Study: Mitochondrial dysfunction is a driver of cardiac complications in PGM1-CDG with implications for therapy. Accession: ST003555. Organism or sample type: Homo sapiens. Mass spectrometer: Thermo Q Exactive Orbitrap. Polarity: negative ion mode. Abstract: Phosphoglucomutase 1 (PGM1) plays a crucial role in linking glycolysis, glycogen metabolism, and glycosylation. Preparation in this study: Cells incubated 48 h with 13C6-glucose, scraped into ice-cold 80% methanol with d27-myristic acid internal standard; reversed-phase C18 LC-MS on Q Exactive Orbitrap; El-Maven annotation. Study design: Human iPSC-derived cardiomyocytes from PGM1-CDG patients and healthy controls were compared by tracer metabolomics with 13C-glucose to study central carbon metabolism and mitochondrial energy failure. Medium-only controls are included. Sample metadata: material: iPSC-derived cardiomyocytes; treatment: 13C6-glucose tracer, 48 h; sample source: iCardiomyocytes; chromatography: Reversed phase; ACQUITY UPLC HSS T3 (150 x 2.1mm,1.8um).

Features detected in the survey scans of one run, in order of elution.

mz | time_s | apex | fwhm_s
282.107 | 96 | 4.8e5 | 3
148.072 | 99 | 2.7e6 | 2
145.065 | 99 | 6.1e5 | 4
260.108 | 99 | 1.3e6 | 8
215.033 | 99 | 5.5e5 | 12
115.921 | 100 | 1.0e7 | 6
254.088 | 100 | 2.4e6 | 9
311.109 | 101 | 4.2e6 | 7
148.072 | 101 | 3.6e6 | 5
317.129 | 101 | 2.4e6 | 7
277.115 | 101 | 1.7e6 | 6
326.128 | 101 | 1.0e6 | 7
402.165 | 101 | 1.0e6 | 6
405.175 | 101 | 9.8e5 | 5
256.095 | 101 | 8.1e5 | 8
285.102 | 101 | 6.0e5 | 8
287.109 | 101 | 5.7e5 | 10
391.159 | 101 | 5.7e5 | 6
388.149 | 101 | 5.5e5 | 5
291.131 | 101 | 2.2e6 | 6
300.130 | 102 | 1.3e6 | 6
114.934 | 102 | 8.8e5 | 13
182.987 | 102 | 5.9e5 | 6
91.051 | 103 | 1.5e7 | 8
116.072 | 103 | 1.0e7 | 2
130.944 | 103 | 8.9e6 | 3
244.987 | 103 | 5.1e5 | 8
118.927 | 103 | 4.7e5 | 16
132.924 | 103 | 4.1e6 | 6
158.939 | 103 | 2.3e6 | 16
159.939 | 103 | 7.7e5 | 12
134.895 | 103 | 4.7e5 | 5
130.944 | 104 | 1.3e7 | 2
99.926 | 104 | 2.3e6 | 8
131.944 | 104 | 1.4e6 | 6
101.934 | 104 | 7.7e5 | 6
296.135 | 104 | 5.5e5 | 6
100.934 | 104 | 6.5e6 | 6
116.921 | 104 | 3.6e6 | 6
117.919 | 104 | 8.9e5 | 6
128.950 | 104 | 6.0e5 | 6
130.944 | 105 | 1.1e7 | 2
116.929 | 105 | 1.4e7 | 6
116.072 | 105 | 1.3e7 | 9
141.017 | 107 | 1.1e7 | 4
130.944 | 107 | 9.2e6 | 5
151.026 | 107 | 7.7e5 | 6
121.030 | 107 | 3.0e6 | 103
158.119 | 107 | 2.8e6 | 14
160.936 | 107 | 2.0e6 | 11
122.025 | 107 | 1.9e6 | 111
134.047 | 107 | 5.5e5 | 16
174.934 | 107 | 5.2e5 | 15
174.114 | 107 | 5.0e5 | 14
99.009 | 107 | 4.8e5 | 71
198.075 | 108 | 5.0e5 | 14
140.012 | 110 | 6.8e6 | 6
115.921 | 111 | 7.2e6 | 3
116.929 | 112 | 7.3e6 | 4
156.991 | 113 | 1.6e6 | 42
141.017 | 113 | 1.3e7 | 9
140.012 | 114 | 1.1e7 | 3
293.031 | 114 | 5.6e5 | 11
119.035 | 114 | 4.0e6 | 7
140.012 | 116 | 1.2e7 | 2
291.989 | 120 | 1.2e6 | 68
232.975 | 120 | 1.1e6 | 69
78.959 | 122 | 1.1e6 | 14
281.031 | 123 | 8.5e5 | 28
235.979 | 123 | 7.1e5 | 2
140.012 | 124 | 1.6e7 | 5
141.017 | 124 | 1.0e7 | 12
316.971 | 124 | 1.0e6 | 35
255.953 | 124 | 9.0e5 | 38
256.950 | 124 | 8.0e5 | 38
411.935 | 124 | 5.8e5 | 50
325.003 | 124 | 4.7e5 | 28
119.035 | 124 | 4.1e6 | 5
168.067 | 124 | 5.2e5 | 97
140.012 | 126 | 1.5e7 | 6
148.044 | 127 | 3.8e6 | 37
116.929 | 128 | 7.2e6 | 7
119.035 | 130 | 3.8e6 | 11
130.087 | 136 | 3.9e6 | 3
140.012 | 137 | 1.1e7 | 4
236.971 | 139 | 9.0e6 | 89
249.978 | 139 | 2.4e6 | 70
236.977 | 139 | 1.9e6 | 116
207.968 | 139 | 7.1e5 | 63
119.035 | 142 | 3.4e6 | 6
119.035 | 145 | 3.7e6 | 8
116.929 | 146 | 7.4e6 | 13
140.012 | 146 | 1.1e7 | 15
116.929 | 153 | 7.1e6 | 8
119.035 | 154 | 3.7e6 | 6
307.047 | 157 | 2.2e6 | 41
212.090 | 157 | 1.4e6 | 37
180.067 | 158 | 5.1e6 | 50
94.030 | 159 | 1.3e6 | 142
140.012 | 160 | 1.0e7 | 5
116.929 | 160 | 7.2e6 | 5
306.049 | 162 | 1.1e6 | 41
141.017 | 162 | 7.1e6 | 4
116.929 | 170 | 7.2e6 | 5
180.067 | 170 | 5.8e6 | 18
119.035 | 171 | 4.2e6 | 8
119.035 | 174 | 4.0e6 | 2
116.929 | 176 | 7.5e6 | 8
140.012 | 182 | 1.1e7 | 15
156.013 | 182 | 2.3e6 | 20
168.043 | 182 | 1.9e6 | 52
141.017 | 184 | 8.2e6 | 2
119.035 | 189 | 4.1e6 | 23
115.921 | 189 | 3.0e6 | 30
155.002 | 189 | 2.4e6 | 84
141.017 | 192 | 8.9e6 | 2
140.012 | 193 | 1.2e7 | 4
115.921 | 193 | 3.1e6 | 16
121.030 | 193 | 2.2e6 | 81
156.013 | 193 | 2.5e6 | 8
140.012 | 195 | 1.2e7 | 2
122.025 | 195 | 1.6e6 | 31
140.012 | 197 | 1.3e7 | 3
141.017 | 197 | 9.7e6 | 13
116.929 | 197 | 9.2e6 | 10
140.012 | 199 | 1.2e7 | 2
119.035 | 199 | 3.7e6 | 7
140.012 | 203 | 1.4e7 | 5
116.929 | 203 | 9.3e6 | 7
78.959 | 207 | 1.3e6 | 45
141.017 | 207 | 8.9e6 | 11
281.031 | 210 | 1.5e6 | 17
119.035 | 211 | 3.5e6 | 10
116.929 | 214 | 1.1e7 | 12
117.929 | 214 | 1.3e6 | 81
222.015 | 216 | 1.5e6 | 40
323.077 | 216 | 9.6e5 | 26
119.035 | 216 | 4.6e6 | 5
141.017 | 217 | 9.8e6 | 6
116.929 | 219 | 9.6e6 | 3
119.035 | 221 | 4.2e6 | 4
78.959 | 221 | 9.9e5 | 21
168.043 | 221 | 3.0e6 | 62
140.012 | 222 | 1.3e7 | 8
116.929 | 222 | 9.9e6 | 5
242.080 | 223 | 7.2e6 | 72
156.013 | 225 | 2.8e6 | 46
228.064 | 225 | 6.6e5 | 102
116.929 | 226 | 8.4e6 | 2
140.012 | 229 | 8.8e6 | 2
140.012 | 231 | 8.3e6 | 13
119.035 | 231 | 3.8e6 | 17
141.017 | 231 | 9.4e6 | 2
155.002 | 234 | 2.3e6 | 52
114.056 | 234 | 1.8e6 | 53
141.017 | 237 | 9.6e6 | 3
116.929 | 240 | 8.2e6 | 3
119.035 | 245 | 3.4e6 | 7
140.012 | 246 | 5.1e6 | 6
156.103 | 246 | 2.0e6 | 59
141.017 | 247 | 9.7e6 | 2
119.035 | 248 | 3.2e6 | 4
115.921 | 248 | 2.7e6 | 24
141.017 | 250 | 1.1e7 | 9
115.921 | 250 | 2.9e6 | 22
122.025 | 253 | 1.5e6 | 50
141.017 | 257 | 1.2e7 | 6
119.035 | 257 | 3.8e6 | 18
140.012 | 257 | 4.1e6 | 10
156.013 | 257 | 2.7e6 | 28
141.017 | 258 | 1.0e7 | 3
141.017 | 262 | 1.1e7 | 4
155.002 | 263 | 2.7e6 | 29
141.017 | 268 | 1.1e7 | 11
116.929 | 269 | 7.4e6 | 5
119.035 | 270 | 3.8e6 | 4
114.056 | 270 | 1.9e6 | 28
142.020 | 271 | 5.3e5 | 9
119.035 | 274 | 3.6e6 | 4
114.056 | 274 | 2.0e6 | 7
140.012 | 275 | 2.8e6 | 65
115.921 | 275 | 2.7e6 | 8
141.017 | 280 | 9.5e6 | 4
119.035 | 281 | 3.7e6 | 11
141.017 | 285 | 1.2e7 | 7
156.013 | 285 | 2.9e6 | 15
115.921 | 285 | 2.8e6 | 11
116.929 | 290 | 7.5e6 | 3
119.035 | 291 | 4.3e6 | 10
115.921 | 291 | 2.9e6 | 16
142.020 | 291 | 5.1e5 | 5
141.017 | 293 | 1.2e7 | 3
141.017 | 298 | 1.2e7 | 8
119.035 | 298 | 3.8e6 | 7
155.002 | 298 | 2.8e6 | 35
119.035 | 304 | 3.8e6 | 13
142.020 | 305 | 5.6e5 | 15
156.013 | 307 | 2.7e6 | 131
116.929 | 307 | 1.0e7 | 19
148.053 | 310 | 1.9e6 | 10
141.017 | 313 | 1.3e7 | 12
146.046 | 314 | 2.9e6 | 10
115.921 | 314 | 2.8e6 | 9
148.053 | 316 | 3.1e6 | 5
146.046 | 317 | 3.5e6 | 3
156.103 | 317 | 3.3e6 | 69
115.921 | 317 | 2.6e6 | 3
156.103 | 319 | 3.5e6 | 200
119.035 | 320 | 4.0e6 | 5
155.002 | 320 | 2.8e6 | 15
141.017 | 320 | 1.2e7 | 14
146.046 | 320 | 3.7e6 | 4
119.035 | 323 | 3.8e6 | 6
115.921 | 323 | 2.6e6 | 19
148.053 | 323 | 3.9e6 | 9
151.063 | 323 | 2.0e6 | 16
119.035 | 331 | 4.2e6 | 6
148.053 | 334 | 4.3e6 | 9
151.063 | 334 | 2.2e6 | 4
141.017 | 335 | 1.1e7 | 4
146.046 | 338 | 5.1e6 | 19
151.063 | 338 | 2.4e6 | 6
119.035 | 339 | 3.9e6 | 5
141.017 | 341 | 1.2e7 | 6
148.053 | 341 | 5.1e6 | 7
119.035 | 341 | 4.1e6 | 5
221.958 | 341 | 2.1e6 | 170
177.968 | 341 | 1.3e6 | 73
174.955 | 341 | 7.6e5 | 73
302.963 | 345 | 6.1e5 | 74
148.053 | 346 | 5.4e6 | 2
99.009 | 346 | 5.8e5 | 59
164.072 | 348 | 6.2e6 | 12
146.046 | 349 | 6.3e6 | 5
148.053 | 349 | 5.5e6 | 2
116.929 | 350 | 1.2e7 | 2
164.072 | 352 | 1.5e7 | 6
158.119 | 352 | 3.2e6 | 9
246.075 | 352 | 8.6e5 | 6
340.033 | 352 | 6.0e5 | 7
341.031 | 352 | 1.3e6 | 6
146.046 | 354 | 7.8e6 | 5
151.063 | 354 | 3.6e6 | 14
148.053 | 354 | 7.1e6 | 5
303.961 | 356 | 8.4e5 | 90
318.974 | 356 | 7.0e5 | 71
115.921 | 357 | 2.6e6 | 16
220.960 | 357 | 1.3e6 | 129
141.017 | 360 | 1.3e7 | 7
146.046 | 360 | 9.5e6 | 6
148.053 | 360 | 9.0e6 | 6
150.059 | 360 | 6.3e6 | 21
149.056 | 360 | 5.8e6 | 21
160.062 | 363 | 3.5e6 | 4
189.052 | 363 | 7.7e5 | 11
160.062 | 366 | 4.5e6 | 8
119.035 | 367 | 4.7e6 | 16
141.017 | 368 | 1.2e7 | 4
146.046 | 368 | 1.1e7 | 7
148.053 | 368 | 9.8e6 | 5
149.056 | 368 | 6.6e6 | 6
151.063 | 368 | 5.1e6 | 16
115.921 | 368 | 2.7e6 | 9
217.003 | 368 | 1.7e6 | 279
222.956 | 368 | 5.1e5 | 114
141.017 | 371 | 1.2e7 | 4
148.053 | 371 | 9.8e6 | 4
316.978 | 373 | 1.9e6 | 71
271.940 | 374 | 1.6e6 | 67
300.127 | 374 | 7.3e5 | 59
141.017 | 375 | 1.3e7 | 15
150.059 | 375 | 9.1e6 | 15
149.056 | 375 | 8.1e6 | 3
151.063 | 375 | 6.5e6 | 2
155.002 | 375 | 3.4e6 | 55
208.950 | 375 | 2.2e6 | 73
317.976 | 375 | 2.2e6 | 109
127.001 | 375 | 2.0e6 | 112
223.020 | 375 | 5.4e5 | 119
94.981 | 375 | 4.9e5 | 54
115.921 | 375 | 2.9e6 | 4
213.908 | 375 | 7.5e5 | 59
148.053 | 377 | 1.3e7 | 4
116.929 | 377 | 1.5e7 | 45
146.046 | 377 | 1.5e7 | 4
151.063 | 378 | 8.4e6 | 4
149.056 | 379 | 1.4e7 | 5
119.035 | 380 | 4.5e6 | 13
115.921 | 383 | 3.0e6 | 18
130.042 | 384 | 3.0e6 | 5
128.036 | 385 | 4.2e6 | 8
147.049 | 386 | 1.3e7 | 6
130.042 | 386 | 3.9e6 | 2
132.049 | 386 | 2.9e6 | 5
133.052 | 387 | 2.3e6 | 6
105.066 | 387 | 1.1e6 | 21
194.906 | 388 | 7.7e5 | 43
131.046 | 388 | 2.8e6 | 6
103.060 | 388 | 2.5e6 | 20
245.971 | 388 | 1.4e6 | 13
320.097 | 388 | 1.0e6 | 19
106.070 | 388 | 9.0e5 | 19
248.981 | 388 | 8.8e5 | 11
317.087 | 388 | 8.2e5 | 19
354.029 | 388 | 5.8e5 | 19
146.043 | 388 | 5.1e5 | 4
132.049 | 389 | 3.4e6 | 2
249.985 | 389 | 9.9e5 | 12
319.094 | 389 | 1.1e6 | 19
250.988 | 389 | 6.6e5 | 12
187.984 | 389 | 5.0e5 | 10
315.081 | 389 | 5.0e5 | 18
128.036 | 390 | 6.8e6 | 5
130.042 | 390 | 5.6e6 | 7
131.046 | 390 | 3.5e6 | 3
133.052 | 390 | 2.8e6 | 4
104.063 | 390 | 1.4e6 | 20
129.039 | 390 | 1.4e6 | 16
247.978 | 390 | 1.4e6 | 12
183.971 | 390 | 7.2e5 | 13
185.978 | 390 | 6.2e5 | 13
186.981 | 390 | 5.1e5 | 12
191.020 | 390 | 5.1e5 | 17
321.101 | 390 | 7.2e5 | 19
102.056 | 391 | 3.8e6 | 20
322.104 | 391 | 6.8e5 | 19
318.091 | 392 | 7.1e5 | 19
133.052 | 393 | 1.8e6 | 9
355.033 | 393 | 5.4e5 | 19
98.025 | 395 | 7.8e5 | 29
103.031 | 395 | 6.3e5 | 21
104.035 | 395 | 5.1e5 | 21
100.032 | 395 | 4.9e5 | 19
147.050 | 395 | 1.2e7 | 10
141.017 | 396 | 8.8e6 | 5
128.036 | 396 | 4.2e6 | 2
114.056 | 396 | 2.3e6 | 236
263.993 | 399 | 8.3e5 | 36
168.028 | 399 | 1.1e6 | 34
230.056 | 399 | 6.8e5 | 35
171.038 | 399 | 5.8e5 | 22
116.929 | 400 | 1.4e7 | 8
264.991 | 400 | 1.0e6 | 40
170.035 | 400 | 8.9e5 | 37
264.997 | 400 | 5.2e5 | 37
262.984 | 401 | 1.1e6 | 40
261.987 | 401 | 8.6e5 | 37
228.049 | 401 | 8.4e5 | 35
266.998 | 401 | 6.3e5 | 42
265.995 | 401 | 6.1e5 | 43
266.000 | 401 | 5.7e5 | 35
231.059 | 402 | 4.8e5 | 37
132.030 | 403 | 5.3e6 | 8
232.062 | 403 | 4.9e5 | 35
116.929 | 404 | 1.6e7 | 4
134.037 | 404 | 3.7e6 | 6
172.042 | 404 | 5.9e5 | 35
149.056 | 405 | 1.6e7 | 8
132.030 | 405 | 7.4e6 | 2
134.037 | 407 | 5.8e6 | 3
116.929 | 408 | 1.6e7 | 3
132.031 | 408 | 1.0e7 | 3
135.041 | 409 | 6.8e6 | 7
141.017 | 410 | 1.5e7 | 4
176.093 | 410 | 5.2e5 | 308
115.921 | 412 | 3.2e6 | 18
135.041 | 412 | 9.1e6 | 4
132.030 | 413 | 1.6e7 | 8
146.046 | 414 | 7.6e6 | 11
148.053 | 414 | 6.6e6 | 3
91.051 | 414 | 5.2e5 | 21
134.037 | 416 | 1.0e7 | 19
98.061 | 416 | 5.2e5 | 161
250.976 | 417 | 4.9e5 | 23
248.969 | 419 | 8.6e5 | 22
135.041 | 419 | 1.0e7 | 13
136.044 | 419 | 6.5e6 | 22
133.034 | 419 | 4.1e6 | 22
214.034 | 419 | 8.9e5 | 25
247.971 | 419 | 6.1e5 | 22
88.041 | 419 | 6.1e5 | 24
217.043 | 419 | 5.8e5 | 22
90.047 | 419 | 5.4e5 | 21
141.017 | 420 | 1.6e7 | 6
249.978 | 420 | 6.5e5 | 48
216.040 | 420 | 4.9e5 | 26
251.979 | 422 | 4.9e5 | 23
132.030 | 424 | 1.4e7 | 8
155.002 | 425 | 6.0e6 | 26
354.176 | 430 | 4.8e5 | 165
222.956 | 433 | 5.1e5 | 89
119.035 | 435 | 6.5e6 | 80
280.176 | 436 | 6.4e5 | 168
155.002 | 438 | 7.5e6 | 16
302.963 | 438 | 9.8e5 | 89
115.921 | 440 | 4.3e6 | 28
221.958 | 444 | 2.3e6 | 92
220.960 | 444 | 1.4e6 | 96
85.030 | 447 | 5.8e5 | 236
306.192 | 447 | 5.3e5 | 166
